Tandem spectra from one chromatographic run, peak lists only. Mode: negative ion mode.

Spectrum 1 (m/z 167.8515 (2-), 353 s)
mz,intensity
78.919,18
132.868,4
167.852,100

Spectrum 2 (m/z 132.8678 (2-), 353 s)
mz,intensity
57.251,1
57.799,1
81.696,1
84.538,1
91.632,1
91.634,1
117.296,1
129.692,1
132.868,100
150.670,1

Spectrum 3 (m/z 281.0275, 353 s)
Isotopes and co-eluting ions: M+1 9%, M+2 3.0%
mz,intensity
85.029,70
129.019,100

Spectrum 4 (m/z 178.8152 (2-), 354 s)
mz,intensity
78.919,4
80.917,5
135.045,1
178.815,100

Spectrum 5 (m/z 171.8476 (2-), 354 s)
mz,intensity
80.917,18
134.866,3
136.863,3
171.848,100

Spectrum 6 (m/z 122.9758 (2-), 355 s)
mz,intensity
64.970,3
79.957,52
94.981,49
122.976,100

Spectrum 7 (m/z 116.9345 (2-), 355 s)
mz,intensity
73.029,4
99.926,17
116.934,100

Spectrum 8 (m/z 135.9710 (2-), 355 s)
mz,intensity
80.965,6
105.961,3
109.942,8
135.971,100

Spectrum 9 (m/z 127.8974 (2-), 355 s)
mz,intensity
64.504,1
66.635,1
74.040,1
82.746,1
84.718,1
86.277,1
91.633,1
127.897,100
130.958,1
140.428,1
140.897,1
142.229,1
149.484,1
149.534,1

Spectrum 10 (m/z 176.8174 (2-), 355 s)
mz,intensity
78.919,11
89.823,1
99.949,1
128.420,1
154.318,1
176.817,100

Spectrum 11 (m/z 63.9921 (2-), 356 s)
mz,intensity
63.962,1
63.992,100

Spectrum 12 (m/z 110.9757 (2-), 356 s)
mz,intensity
56.266,1
66.485,1
66.734,1
67.018,1
77.289,1
79.957,9
80.965,1
86.612,1
89.697,1
94.899,1
95.934,1
95.952,2
108.244,1
110.976,100

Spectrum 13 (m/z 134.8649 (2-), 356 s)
mz,intensity
50.560,1
55.774,1
59.982,1
88.052,1
89.333,1
91.633,2
100.489,1
125.273,1
134.865,100
139.778,1

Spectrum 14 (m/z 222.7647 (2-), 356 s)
mz,intensity
54.992,1
67.603,1
78.919,3
80.917,1
92.630,1
98.144,1
125.326,1
136.419,1
146.301,1
161.506,1
163.065,1
201.287,1
222.765,100
238.671,1

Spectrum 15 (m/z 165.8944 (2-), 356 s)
mz,intensity
61.988,44
80.917,100
165.895,18

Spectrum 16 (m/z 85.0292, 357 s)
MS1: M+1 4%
mz,intensity
77.111,1
85.029,100

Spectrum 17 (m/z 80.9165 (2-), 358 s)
mz,intensity
80.917,100

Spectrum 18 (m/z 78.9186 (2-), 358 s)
mz,intensity
78.919,100

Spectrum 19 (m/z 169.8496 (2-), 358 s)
mz,intensity
78.919,5
80.917,11
134.865,1
169.850,100

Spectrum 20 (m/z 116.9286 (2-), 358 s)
mz,intensity
73.029,2
99.926,11
116.929,100

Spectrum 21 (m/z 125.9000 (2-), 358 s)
mz,intensity
71.433,1
125.900,100

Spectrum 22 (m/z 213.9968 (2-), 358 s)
mz,intensity
61.988,17
85.029,96
129.019,100
132.868,8
134.865,10

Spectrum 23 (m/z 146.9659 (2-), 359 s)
mz,intensity
61.988,100

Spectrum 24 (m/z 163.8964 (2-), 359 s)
mz,intensity
61.988,50
78.919,100
163.897,20

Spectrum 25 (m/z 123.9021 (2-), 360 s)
mz,intensity
123.902,100
123.934,1
123.979,1

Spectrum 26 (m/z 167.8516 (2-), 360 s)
mz,intensity
78.919,17
167.852,100

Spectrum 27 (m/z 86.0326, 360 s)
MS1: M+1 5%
mz,intensity
50.091,1
50.169,1
50.284,2
56.100,1
57.763,2
58.362,1
68.609,2
71.696,2
83.743,2
86.033,100

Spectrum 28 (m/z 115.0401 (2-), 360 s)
mz,intensity
71.013,100
71.050,72
97.029,7
115.040,46

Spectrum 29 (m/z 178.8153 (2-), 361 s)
mz,intensity
78.919,5
80.917,6
86.742,1
99.926,1
135.046,1
178.815,100

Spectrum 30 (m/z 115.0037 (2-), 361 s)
mz,intensity
71.013,100
71.050,71
97.030,9
115.004,38

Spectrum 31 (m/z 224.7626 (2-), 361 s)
mz,intensity
50.719,1
51.276,1
64.922,1
78.919,1
80.917,3
83.175,1
87.197,1
95.405,1
96.558,1
103.205,1
103.705,1
106.291,1
122.976,1
224.763,100

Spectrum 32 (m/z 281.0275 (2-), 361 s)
mz,intensity
85.029,72
129.019,100

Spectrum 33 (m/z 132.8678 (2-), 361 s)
mz,intensity
51.599,1
54.739,1
55.402,1
64.658,1
68.796,1
72.255,1
79.855,1
87.108,1
91.787,1
99.818,1
109.321,1
132.868,100
140.709,1
145.183,1

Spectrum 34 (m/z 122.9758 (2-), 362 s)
mz,intensity
79.957,53
94.981,48
122.976,100

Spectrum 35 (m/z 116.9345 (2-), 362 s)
mz,intensity
73.029,2
99.926,16
116.934,100

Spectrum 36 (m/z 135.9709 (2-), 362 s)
mz,intensity
80.965,8
105.960,2
109.942,8
135.971,100
146.493,1

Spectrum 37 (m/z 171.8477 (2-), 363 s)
mz,intensity
80.917,17
136.863,1
171.848,100

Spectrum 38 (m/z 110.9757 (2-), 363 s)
mz,intensity
67.018,1
67.317,1
79.957,9
80.965,1
95.935,1
95.952,1
101.351,1
110.976,100
117.246,1

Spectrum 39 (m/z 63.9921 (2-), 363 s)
mz,intensity
63.992,100

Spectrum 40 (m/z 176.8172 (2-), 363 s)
mz,intensity
65.668,1
78.919,9
92.384,1
95.007,1
96.133,1
107.048,1
112.174,1
114.936,2
115.074,1
119.236,1
138.358,1
176.817,100
178.591,1
183.467,1

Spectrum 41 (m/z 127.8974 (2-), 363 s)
mz,intensity
52.805,1
55.084,1
63.769,1
78.672,1
82.531,1
107.886,1
127.897,100
138.012,1

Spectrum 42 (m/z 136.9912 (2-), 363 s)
mz,intensity
59.013,3
64.970,5
73.029,2
78.919,4
79.957,41
93.035,11
99.009,2
100.925,2
110.392,2
112.461,2
116.243,2
136.992,100
139.310,2
145.061,3

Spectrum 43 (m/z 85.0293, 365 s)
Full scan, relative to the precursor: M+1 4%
mz,intensity
85.029,100

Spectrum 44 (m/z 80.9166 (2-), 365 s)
mz,intensity
80.917,100

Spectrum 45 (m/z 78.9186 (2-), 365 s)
mz,intensity
78.919,100

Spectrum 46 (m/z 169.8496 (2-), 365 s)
mz,intensity
78.919,6
80.917,12
134.865,1
169.850,100

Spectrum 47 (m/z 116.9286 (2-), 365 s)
mz,intensity
73.029,2
99.926,10
116.929,100

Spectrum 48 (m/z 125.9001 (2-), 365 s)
mz,intensity
125.900,100
125.929,9

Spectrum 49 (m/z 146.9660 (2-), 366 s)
mz,intensity
61.988,100

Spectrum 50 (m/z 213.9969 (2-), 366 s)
mz,intensity
61.988,19
85.029,79
129.019,100
132.868,10
134.866,9

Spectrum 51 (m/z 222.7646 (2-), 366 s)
mz,intensity
65.156,2
71.147,2
80.965,2
87.832,2
100.063,2
114.169,2
116.713,2
125.781,2
140.935,2
188.511,2
207.516,2
210.781,2
219.169,2
222.765,100

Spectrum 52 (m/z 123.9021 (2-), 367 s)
mz,intensity
123.902,100
123.979,1

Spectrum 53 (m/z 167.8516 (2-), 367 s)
mz,intensity
78.919,16
132.868,4
167.852,100

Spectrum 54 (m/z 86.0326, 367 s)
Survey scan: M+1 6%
mz,intensity
50.450,1
52.016,1
57.268,1
71.053,2
72.851,2
75.682,2
77.690,2
86.033,100

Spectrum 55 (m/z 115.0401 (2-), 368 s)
mz,intensity
71.013,100
71.050,74
97.029,10
115.040,48

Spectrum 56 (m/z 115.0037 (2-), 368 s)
mz,intensity
71.013,100
71.050,70
97.030,10
115.004,38

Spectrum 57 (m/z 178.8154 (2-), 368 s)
mz,intensity
78.919,4
80.644,1
80.917,6
106.769,1
149.864,1
167.036,1
176.808,1
178.815,100

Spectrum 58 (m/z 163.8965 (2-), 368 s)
mz,intensity
61.988,49
78.919,100
163.897,23

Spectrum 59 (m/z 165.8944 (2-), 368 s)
mz,intensity
61.988,46
80.917,100
138.020,4
165.894,24

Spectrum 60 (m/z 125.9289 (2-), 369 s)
mz,intensity
125.900,100
125.929,7

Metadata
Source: Mus musculus
Acquired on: Thermo Exactive Plus Orbitrap
Method: HILIC, negative mode
Treatment: LPS
Time: 9 h
Genotype: wild type
Material: bone marrow-derived macrophages
Run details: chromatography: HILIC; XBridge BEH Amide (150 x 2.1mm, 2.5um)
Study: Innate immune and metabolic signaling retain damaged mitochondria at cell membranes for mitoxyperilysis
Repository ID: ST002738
